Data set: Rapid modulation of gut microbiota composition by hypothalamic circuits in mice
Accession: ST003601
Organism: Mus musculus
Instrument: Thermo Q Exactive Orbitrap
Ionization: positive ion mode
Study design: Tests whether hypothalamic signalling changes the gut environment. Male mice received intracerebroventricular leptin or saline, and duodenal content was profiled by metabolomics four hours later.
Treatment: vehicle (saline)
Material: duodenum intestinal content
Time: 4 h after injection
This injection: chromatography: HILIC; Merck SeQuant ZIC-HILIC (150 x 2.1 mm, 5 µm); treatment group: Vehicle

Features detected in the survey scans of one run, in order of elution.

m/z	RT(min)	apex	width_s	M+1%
164.1071	12.77	3.7e4	45	-
80.0325	12.77	2.9e4	29	-
126.0550	12.83	1.0e6	26	-
141.1135	12.83	9.8e5	193	-
314.1232	12.83	5.4e5	13	-
113.1074	12.83	2.4e5	16	-
469.2403	12.83	1.4e5	19	-
81.0472	12.83	1.4e5	58	-
374.3265	12.83	9.0e4	97	-
152.1071	12.83	4.8e4	90	-
204.1231	12.83	4.4e4	58	-
133.0761	12.83	4.1e4	45	-
324.2894	12.83	3.6e4	26	-
148.0968	12.88	9.5e5	13	-
372.1875	12.88	6.8e5	13	-
527.1583	12.88	5.5e5	13	-
114.0553	12.88	1.4e5	113	-
659.3870	12.88	8.5e4	26	-
355.2838	12.88	6.4e4	61	-
95.0635	12.88	5.2e4	29	-
127.0503	12.88	4.9e4	65	-
415.2911	12.88	4.4e4	16	-
181.1335	12.88	4.3e4	39	-
353.2685	12.88	4.2e4	32	-
122.0682	12.88	3.0e4	32	-
188.1395	12.88	3.0e4	32	-
303.1449	12.94	1.5e6	13	14
177.0870	12.94	4.1e5	13	-
170.1175	12.94	5.3e4	36	-
271.0744	12.94	4.8e4	35	-
222.1489	12.94	4.4e4	45	-
352.2958	12.94	4.2e4	48	-
218.1135	12.99	7.2e5	13	-
207.0976	12.99	3.8e5	13	-
152.0706	12.99	2.5e5	52	-
350.7334	12.99	2.2e5	13	-
331.1607	12.99	6.3e4	23	-
131.1204	12.99	4.9e4	35	-
133.0608	13.04	7.1e5	13	-
169.0971	13.04	6.4e5	32	9
